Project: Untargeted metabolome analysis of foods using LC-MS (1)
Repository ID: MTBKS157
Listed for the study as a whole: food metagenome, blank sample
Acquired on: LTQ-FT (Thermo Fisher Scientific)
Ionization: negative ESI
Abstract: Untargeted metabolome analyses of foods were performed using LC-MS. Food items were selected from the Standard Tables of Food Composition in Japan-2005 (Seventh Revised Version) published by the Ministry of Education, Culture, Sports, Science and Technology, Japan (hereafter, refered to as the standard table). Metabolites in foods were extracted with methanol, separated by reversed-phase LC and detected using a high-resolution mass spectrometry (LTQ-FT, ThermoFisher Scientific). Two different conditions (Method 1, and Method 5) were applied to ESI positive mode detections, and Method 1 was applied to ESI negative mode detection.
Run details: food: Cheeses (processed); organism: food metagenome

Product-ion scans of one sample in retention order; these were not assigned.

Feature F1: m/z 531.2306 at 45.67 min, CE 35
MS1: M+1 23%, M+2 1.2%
m/z 323.2334;12,340.3307;26,427.3807;14,451.2354;244,468.2768;26,495.2870;17,513.2656;1000

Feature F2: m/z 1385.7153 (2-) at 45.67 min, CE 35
m/z 762.6554;134,763.5743;509,876.7200;104,938.7128;167,956.5359;178,969.9756;247,972.4143;561,973.6829;1000,1012.5114;170,1143.3937;112,1249.6967;122,1256.7494;163,1277.5171;167,1284.3252;113,1307.8918;398,1321.4333;244,1325.0809;204,1337.7629;230,1339.6062;108,1341.7990;542,1346.1353;216,1355.2324;166,1358.9617;505,1359.8451;174,1367.5654;208,1368.6416;609,1943.5878;103,1957.9504;126

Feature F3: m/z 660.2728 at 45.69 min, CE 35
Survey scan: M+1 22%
m/z 468.4175;37,486.3508;27,556.3780;28,562.3146;37,580.3318;241,624.4419;19,642.2559;1000

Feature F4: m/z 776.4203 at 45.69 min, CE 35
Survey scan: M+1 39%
m/z 223.2427;20,241.1032;12,275.2598;17,307.2540;12,354.2803;54,369.3199;19,371.4060;13,403.3719;15,421.2100;111,482.3303;1000,500.3594;15,534.4415;15,601.3917;47,645.4386;39,714.5577;18,758.4423;533

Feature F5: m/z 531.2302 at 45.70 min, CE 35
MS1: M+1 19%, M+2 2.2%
m/z 323.3442;11,340.3359;19,427.3325;14,433.2161;11,451.2484;260,468.4005;37,495.2719;17,513.2093;1000

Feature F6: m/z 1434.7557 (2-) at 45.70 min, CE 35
m/z 807.7936;24,974.7166;50,1140.5927;39,1143.7429;54,1243.7993;49,1271.9915;41,1272.7031;31,1287.6335;66,1302.6907;22,1305.6082;221,1336.8093;98,1361.6141;27,1370.4062;24,1387.7261;36,1390.6512;109,1403.8439;75,1408.1216;32,1412.5748;23,1416.7322;69,1417.6271;71,1889.4270;27,1914.7736;29,1931.5616;22,1940.6130;236,1948.2726;28,1984.4757;43,1993.9431;1000,1998.8197;74

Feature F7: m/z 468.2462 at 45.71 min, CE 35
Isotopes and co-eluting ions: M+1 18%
m/z 165.1133;44,166.1411;16,199.1476;14,209.1035;286,210.1734;62,224.1077;179,225.0707;55,241.1491;36,242.0524;17,243.2084;270,244.1696;71,279.2020;30,280.2104;12,293.2724;48,294.2893;18,323.2010;980,324.3455;362,337.2096;413,338.2939;137,340.2404;1000,341.2633;424,354.2470;18,450.4137;113,451.2970;317,452.3499;109

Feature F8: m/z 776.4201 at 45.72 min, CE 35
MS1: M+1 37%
m/z 223.1600;14,241.0585;12,275.2437;17,354.3414;39,369.2137;18,371.4184;14,403.3268;24,421.3538;108,482.3528;1000,534.4853;11,601.5478;33,645.4025;38,714.5338;23,758.3948;429

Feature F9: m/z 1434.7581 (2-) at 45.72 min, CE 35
m/z 629.3503;28,935.9314;35,1097.7720;37,1146.5503;15,1173.7263;13,1249.4761;25,1273.5549;15,1303.1416;12,1305.3485;21,1305.9812;62,1313.8514;22,1372.5378;35,1374.1366;16,1390.9158;30,1397.8315;44,1398.6340;18,1403.5156;36,1409.1469;43,1412.7653;108,1416.7302;23,1417.9004;12,1995.6803;13,1996.8689;1000

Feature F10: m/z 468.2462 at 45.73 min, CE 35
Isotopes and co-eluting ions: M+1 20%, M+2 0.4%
m/z 165.1694;46,166.1870;13,209.1511;257,210.1822;29,224.0930;165,225.1704;33,241.2805;39,243.2141;242,244.2277;43,293.3334;57,323.2321;949,324.2248;200,337.2047;412,338.2635;76,340.2591;1000,341.2849;198,354.3798;17,450.3513;76,451.2634;274,452.4139;51

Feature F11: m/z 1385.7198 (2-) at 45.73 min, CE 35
m/z 780.6432;177,830.0735;455,838.4613;141,956.5289;275,972.7212;620,973.7280;532,1016.1373;159,1075.9656;163,1118.7954;143,1194.1516;225,1211.9724;295,1222.7095;336,1225.2782;121,1239.7739;202,1253.5924;140,1306.7555;182,1341.8904;167,1350.7998;332,1364.5468;448,1367.8701;1000,1368.9224;863,1475.7352;160,1557.8356;393,1629.8185;234,1692.6764;140,1937.2665;390,1949.6404;282,1953.0714;137

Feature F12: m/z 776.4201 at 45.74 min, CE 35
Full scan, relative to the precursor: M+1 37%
m/z 223.2159;12,238.0984;10,241.1695;12,275.0948;19,354.2347;36,355.2705;11,369.3247;15,403.3393;17,420.4692;11,421.3052;108,422.3684;34,438.3895;12,482.3768;1000,483.3663;319,500.3889;10,535.1279;11,601.4995;34,602.4980;14,645.3344;44,646.4644;12,714.5621;16,715.6265;12,758.4498;433,759.5151;200

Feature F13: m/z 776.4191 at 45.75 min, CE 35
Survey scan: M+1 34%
m/z 223.2247;16,238.1096;17,241.2480;10,275.1550;22,307.2981;11,354.2517;30,369.3161;17,403.3985;26,421.2148;130,482.4063;1000,500.3503;14,534.4371;15,601.3539;49,645.3966;35,714.4363;28,758.4006;543

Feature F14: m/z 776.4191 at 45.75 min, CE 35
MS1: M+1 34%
m/z 223.1447;16,238.0707;11,241.2715;13,275.1475;21,354.3221;36,369.4014;16,371.2953;16,403.3575;19,421.2592;100,422.3442;31,482.3699;1000,483.4697;299,601.4509;42,602.4329;11,645.3904;34,646.4346;18,714.6454;27,715.5952;13,758.4224;412,759.4729;256

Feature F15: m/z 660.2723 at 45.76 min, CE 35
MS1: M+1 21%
m/z 468.3848;29,486.4152;25,556.3841;32,562.3273;25,563.3501;10,580.3596;188,581.3737;77,624.3939;15,642.2661;1000,643.2572;339

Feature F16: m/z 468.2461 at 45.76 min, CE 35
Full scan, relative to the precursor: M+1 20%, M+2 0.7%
m/z 165.0482;44,166.1154;18,209.1013;282,210.0861;75,224.0791;213,225.1077;63,226.2297;19,241.2144;39,242.1448;17,243.2101;241,244.2528;99,279.1868;22,280.2102;20,293.2643;39,294.3355;23,296.3212;11,323.2003;912,324.2187;483,337.1887;378,338.2443;216,340.2652;1000,341.2346;591,354.2006;21,450.3079;75,451.2838;317,452.3121;148

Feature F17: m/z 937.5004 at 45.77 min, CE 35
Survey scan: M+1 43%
m/z 693.5379;113,694.5455;39,729.5124;20,771.4944;22,772.5092;14,773.5471;114,774.5051;58,790.5145;268,791.5438;111,804.5131;11,807.5738;52,808.6028;24,876.5603;27,877.5327;17,894.5319;78,895.6397;41,900.7327;34,901.6094;47,902.5610;27,918.5394;1000,919.5184;525,920.5125;41

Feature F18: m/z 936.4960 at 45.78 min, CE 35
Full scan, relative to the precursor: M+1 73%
m/z 693.5748;109,729.5172;21,771.4485;11,773.4015;139,790.5190;283,804.6759;11,807.5451;48,876.4935;29,894.6216;93,900.4940;43,901.4729;65,918.5215;1000,919.5848;85

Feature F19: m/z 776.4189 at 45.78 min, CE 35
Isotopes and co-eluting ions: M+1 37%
m/z 223.1534;14,241.1841;13,255.1944;11,275.2860;15,354.3643;41,369.2509;22,371.4562;12,403.2427;13,420.6705;14,421.3081;108,422.2458;39,482.3656;1000,483.4342;305,534.4366;13,601.4721;41,602.5154;13,645.3730;40,646.4394;14,714.4339;12,715.4555;18,758.4285;411,759.4590;323

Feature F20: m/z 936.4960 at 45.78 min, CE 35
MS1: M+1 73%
m/z 625.4131;11,693.5282;121,694.5494;45,729.4697;16,771.5026;16,773.4130;130,774.5355;61,790.5373;296,791.5634;138,804.5989;13,807.5433;44,808.6575;24,876.4877;24,877.4783;17,894.5765;86,895.5092;40,900.6415;35,901.5692;60,902.5728;28,918.5302;1000,919.5039;608,920.5591;55

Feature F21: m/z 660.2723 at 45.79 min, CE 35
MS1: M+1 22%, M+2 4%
m/z 468.3833;31,469.3679;11,486.3762;30,556.3666;26,557.3450;11,562.3191;22,563.3843;13,580.3696;199,581.3704;89,624.3563;13,642.3074;1000,643.2712;415

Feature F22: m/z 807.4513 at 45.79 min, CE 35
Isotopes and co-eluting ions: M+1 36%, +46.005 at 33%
m/z 242.2655;16,339.3936;12,356.3857;55,467.4998;12,580.4539;31,625.4404;26,642.4578;29,676.4764;12,677.6279;11,693.6032;131,729.3916;11,730.9821;11,731.6223;17,746.5638;10,748.5707;18,756.5522;29,765.4949;112,773.4394;631,789.8925;179,790.5244;1000

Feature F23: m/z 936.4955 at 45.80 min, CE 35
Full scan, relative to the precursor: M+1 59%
m/z 693.5053;106,729.3607;20,771.5632;16,772.6354;13,773.5235;123,790.5063;286,807.4833;61,876.4799;27,894.5617;82,900.5862;38,901.5058;52,918.5203;1000,919.5931;95

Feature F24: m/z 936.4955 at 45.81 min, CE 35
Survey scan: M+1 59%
m/z 625.4224;12,693.5446;114,694.6088;39,729.5429;18,771.5204;19,772.7559;26,773.5526;113,774.5167;56,790.4857;280,791.5913;127,804.5062;10,807.5419;54,808.5885;21,876.5295;28,877.6363;16,894.5821;89,895.5497;38,900.6519;37,901.5364;52,902.4956;33,918.5487;1000,919.5434;588,920.4860;50

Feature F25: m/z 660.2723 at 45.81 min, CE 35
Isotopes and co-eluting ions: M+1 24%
m/z 468.4107;27,486.4725;26,556.4555;23,562.4109;25,580.4324;196,581.4246;28,624.3822;17,642.3142;1000,643.2360;148

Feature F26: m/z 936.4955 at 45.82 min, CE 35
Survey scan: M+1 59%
m/z 693.5434;27,694.5427;95,695.5334;22,730.5784;16,772.5035;17,773.6810;31,774.5519;84,775.5320;27,790.7529;42,791.5700;223,792.5456;61,808.4192;42,809.5390;14,877.5223;25,895.5566;74,896.6512;23,901.5248;29,902.5786;54,903.5260;17,919.5536;1000,920.5228;349,921.4930;33

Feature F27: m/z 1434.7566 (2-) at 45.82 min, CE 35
m/z 665.7628;103,676.8226;163,930.6052;277,1052.3744;298,1059.7289;173,1091.5076;1000,1094.7366;212,1158.7568;335,1256.0459;167,1268.3492;111,1278.4553;103,1285.9429;162,1316.9773;130,1338.8618;275,1369.0493;206,1377.1444;147,1380.0717;151,1390.9294;223,1412.9983;309,1413.8314;91,1414.8855;155,1417.1090;424,1418.3094;433,1557.6307;111,1885.1285;98,1918.3009;122,1928.4368;422,1978.0660;91

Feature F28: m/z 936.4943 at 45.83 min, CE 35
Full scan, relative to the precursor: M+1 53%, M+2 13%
m/z 693.5870;101,729.4371;19,771.5191;19,773.4119;131,790.5209;274,807.6456;56,876.5434;35,894.5862;88,900.5447;39,901.4825;55,918.5051;1000,919.5627;92

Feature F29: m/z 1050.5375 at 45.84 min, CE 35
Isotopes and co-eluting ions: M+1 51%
m/z 676.4688;12,693.5959;87,773.5414;91,790.4392;266,804.6272;14,807.5905;60,843.6519;22,876.4811;54,885.5984;11,900.6874;24,901.6144;47,904.2708;13,918.5283;1000,936.6461;64,990.8032;11,991.5588;13,998.5177;27,1008.5482;102,1014.6002;60,1015.5612;75,1016.5918;31,1032.4919;388,1033.4849;343,1034.4727;12

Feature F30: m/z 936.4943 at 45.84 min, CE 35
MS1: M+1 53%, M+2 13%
m/z 693.4866;28,694.5505;83,695.5601;28,730.4454;14,772.5198;14,773.5059;24,774.4981;99,775.5889;39,790.6977;48,791.5569;229,792.5465;97,808.5638;38,809.6144;17,877.5226;23,878.5612;14,895.5095;89,896.5517;30,901.6011;37,902.5627;56,903.5438;25,919.5013;1000,920.5623;528,921.5500;45

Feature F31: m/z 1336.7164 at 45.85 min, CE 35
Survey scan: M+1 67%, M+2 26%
m/z 436.2542;61,468.2517;115,486.3170;26,582.3658;91,679.4536;49,748.5768;42,752.5298;124,810.4427;23,812.6432;51,849.4756;520,850.6554;22,905.6144;41,906.5087;61,923.5010;1000,924.4830;26,941.5837;47,977.6030;37,995.6309;123,1092.5706;66,1161.6219;101,1166.6165;61,1205.6272;67,1274.7836;48,1301.5828;74,1302.5726;40,1317.5126;38,1318.6606;445,1319.6133;569

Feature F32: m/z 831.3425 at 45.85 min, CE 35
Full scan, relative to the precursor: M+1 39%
m/z 558.6208;12,622.3550;34,657.5209;122,727.5236;189,733.2791;36,751.3926;886,769.3768;59,795.2438;47,801.7115;11,813.2868;1000

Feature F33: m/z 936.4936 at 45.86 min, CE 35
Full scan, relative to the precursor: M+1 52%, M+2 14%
m/z 693.5421;28,694.5650;88,695.5244;21,730.5013;13,772.5211;15,773.5855;29,774.5099;92,775.6193;32,790.7391;53,791.5603;221,792.5110;66,807.6624;11,808.6127;39,877.6089;24,878.6140;13,895.5191;70,896.6540;21,901.5565;33,902.5479;49,903.5593;20,919.5205;1000,920.5186;392,921.5057;30

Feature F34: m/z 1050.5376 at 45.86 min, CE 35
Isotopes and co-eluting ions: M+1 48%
m/z 693.5275;67,773.5985;102,790.5062;238,804.5699;14,807.5198;51,843.6254;14,876.5247;46,885.5205;13,900.5533;22,901.6432;28,918.5176;1000,936.5437;76,988.6018;14,990.4296;16,991.4851;12,997.5536;11,998.5929;18,1008.5681;109,1009.4196;11,1014.5824;36,1015.5034;82,1016.5989;30,1032.4832;347,1033.6221;303

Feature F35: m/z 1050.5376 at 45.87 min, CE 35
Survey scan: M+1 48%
m/z 693.5153;103,694.5244;56,773.4985;143,774.5626;76,790.5072;243,791.5204;173,807.6925;53,808.6544;42,876.5525;44,877.6392;43,900.5291;16,901.5691;41,902.4065;30,918.5709;1000,919.5334;852,936.5104;105,937.6132;57,998.3997;32,999.5183;28,1008.5574;101,1009.6257;100,1014.6880;31,1015.5527;119,1016.5121;92,1017.5925;29,1032.5282;330,1033.5099;621,1034.6416;325

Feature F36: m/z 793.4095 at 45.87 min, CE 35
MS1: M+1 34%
m/z 278.2632;27,322.1135;10,369.3162;11,418.3809;35,436.3878;641,440.4279;17,454.4308;10,490.2445;13,507.4749;26,520.3174;17,533.3510;286,551.3585;372,564.2320;10,569.4096;18,678.4601;531,679.3821;23,688.5881;12,704.8190;11,732.5363;15,757.1984;14,775.4554;1000,776.4176;188

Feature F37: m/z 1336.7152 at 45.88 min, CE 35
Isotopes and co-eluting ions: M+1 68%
m/z 436.3033;22,468.2880;118,566.2957;30,582.3444;63,583.4330;25,679.4216;23,748.4240;32,752.4824;176,792.4409;28,810.4531;34,812.4879;80,849.5667;472,905.3995;31,906.5199;89,923.4894;1000,941.5110;66,977.6145;22,995.5173;129,1092.5461;63,1161.5842;111,1166.5582;50,1205.4546;68,1300.9532;29,1301.6746;69,1302.5698;27,1317.7163;72,1318.6597;418,1319.6471;613

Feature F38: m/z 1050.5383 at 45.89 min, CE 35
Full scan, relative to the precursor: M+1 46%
m/z 625.4522;11,676.4006;10,693.6373;80,773.5062;96,790.4868;246,804.5726;17,807.5548;68,876.4276;44,900.7145;18,901.5720;33,904.5173;10,918.5115;1000,936.6396;89,990.5681;18,998.7079;19,1001.4908;11,1008.6147;114,1009.8723;28,1014.5552;45,1015.6150;82,1016.5249;30,1024.4836;15,1032.5188;396,1033.6140;304

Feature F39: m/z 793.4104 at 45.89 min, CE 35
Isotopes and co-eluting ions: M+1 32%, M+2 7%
m/z 339.3472;15,340.2039;12,418.3937;45,436.3823;746,440.3226;25,454.4574;13,507.4070;16,533.3246;250,551.3616;367,564.4056;14,569.4689;22,678.4539;565,679.4193;16,731.4709;14,732.5512;14,750.5773;25,775.4597;1000,776.4422;216

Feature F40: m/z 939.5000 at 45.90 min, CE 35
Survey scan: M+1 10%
m/z 694.6053;41,695.5521;72,696.5832;34,731.5574;13,773.5147;17,774.5120;45,775.5053;102,776.6474;43,790.5234;10,791.6890;73,792.5256;199,793.5386;113,807.5737;10,808.5591;17,809.5286;37,810.5958;20,878.5655;25,879.5436;22,895.9949;20,896.6619;64,897.5854;39,902.7196;36,903.6641;63,904.7465;20,918.8118;10,920.5462;1000,921.5348;631,922.5633;46

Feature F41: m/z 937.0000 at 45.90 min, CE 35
m/z 693.5135;125,694.6045;21,729.4368;26,771.4801;18,773.4210;114,774.4766;27,790.4835;271,791.5109;48,807.5685;53,808.5425;13,876.4971;25,894.5234;81,895.5316;19,900.4180;29,901.4905;52,902.5745;18,918.5502;1000,919.5445;382,920.5775;26

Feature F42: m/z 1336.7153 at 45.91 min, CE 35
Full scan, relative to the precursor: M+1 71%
m/z 436.3136;34,468.3668;138,566.2837;15,582.4803;79,583.4187;26,679.4307;33,713.4550;18,748.4847;37,752.4786;147,810.5078;16,812.5845;58,849.4932;506,905.3975;18,906.4191;65,923.5383;1000,941.5814;56,977.5829;27,995.5488;109,1092.5698;71,1161.6956;83,1166.6765;73,1205.7563;40,1300.5575;22,1301.5814;63,1302.7136;25,1317.7793;50,1318.7776;462,1319.7719;505

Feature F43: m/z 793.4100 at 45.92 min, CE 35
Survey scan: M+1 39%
m/z 322.0872;23,418.3388;34,436.3322;639,440.3228;12,446.4138;13,454.4012;14,507.4391;16,520.5189;13,533.2603;261,551.4599;323,564.4234;15,569.5306;26,678.4338;584,679.4670;14,688.3866;13,732.5051;31,750.4240;20,775.4933;1000,776.5163;145

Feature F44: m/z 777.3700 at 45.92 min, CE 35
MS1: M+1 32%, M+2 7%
m/z 238.1128;12,241.0542;16,275.1789;15,354.2527;39,369.2855;14,371.3458;15,403.2277;21,420.4742;18,421.3776;112,422.3865;28,482.3714;1000,483.4018;207,517.3830;46,534.4509;10,601.4954;37,602.4357;19,645.4781;38,646.4669;12,714.4276;15,715.5735;16,741.4305;18,758.4764;472,759.3908;790

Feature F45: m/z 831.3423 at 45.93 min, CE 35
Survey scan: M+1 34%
m/z 587.2253;11,657.4474;130,727.4323;194,733.3812;12,741.3699;26,751.4053;959,769.3633;79,771.7539;23,795.3264;61,812.0911;14,813.3305;1000

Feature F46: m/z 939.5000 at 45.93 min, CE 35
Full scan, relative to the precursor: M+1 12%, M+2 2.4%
m/z 693.5932;12,694.5405;39,695.5693;73,696.6120;11,731.4905;14,773.5090;17,774.5175;32,775.5352;80,776.6547;26,790.4799;13,791.6800;78,792.5497;183,793.6145;48,808.6833;15,809.5911;42,810.5576;15,878.5996;23,879.5911;15,895.5717;10,896.5720;76,897.5173;26,902.6052;30,903.5298;52,904.5494;21,918.6716;11,920.5182;1000,921.5284;392,922.4576;30

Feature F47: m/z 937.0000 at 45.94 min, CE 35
m/z 625.2569;12,676.6235;10,693.4963;109,694.5718;20,729.4850;25,771.4919;17,773.4161;125,774.5159;33,790.4846;256,791.5093;66,804.5876;11,807.6294;43,808.6800;12,876.5790;28,894.5407;94,895.6642;20,900.6067;41,901.5975;52,918.5408;1000,919.5046;414,920.4653;23

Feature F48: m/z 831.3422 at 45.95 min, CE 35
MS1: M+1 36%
m/z 622.4404;46,657.4899;136,727.3644;215,733.2557;19,741.3275;12,751.4766;998,769.4214;77,795.3464;84,799.0551;11,813.3189;1000,814.0241;12

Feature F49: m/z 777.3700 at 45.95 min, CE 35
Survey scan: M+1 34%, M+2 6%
m/z 223.2040;12,275.0703;13,354.2861;19,369.2354;17,371.2516;16,388.2082;11,403.2914;15,421.3387;65,422.2948;18,482.3532;749,483.3704;163,516.8334;22,517.4828;73,601.3903;20,645.3666;27,714.4958;16,741.4819;42,758.4258;340,759.3900;1000

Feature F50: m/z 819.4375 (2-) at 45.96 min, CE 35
m/z 339.2701;137,436.2358;79,546.6016;64,564.3679;54,582.4581;54,604.3339;168,604.9992;49,613.0886;1000,622.2331;89,626.5018;82,643.4467;134,716.1586;149,734.5177;226,737.0811;76,752.4996;141,771.4881;897,772.5000;131,788.6649;50,789.5401;186,798.7215;193,801.8463;208,802.5108;100,849.4503;643,850.4424;123,977.5218;68,995.5283;135,1092.5571;62,1226.7510;132

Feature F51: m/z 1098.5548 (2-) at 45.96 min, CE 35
m/z 522.5402;143,562.5398;196,607.6819;466,645.1983;270,721.6079;226,722.7209;142,730.3774;349,739.5578;145,868.2465;297,869.4963;248,877.6439;321,918.4484;363,936.5515;185,965.7736;306,967.3607;231,983.5840;1000,984.6257;801,990.2941;146,991.7744;231,1008.4805;472,1033.1698;167,1073.6753;207,1080.4773;457,1081.4147;352,1122.4117;198,1337.8943;203,1984.5968;161,1994.1892;204
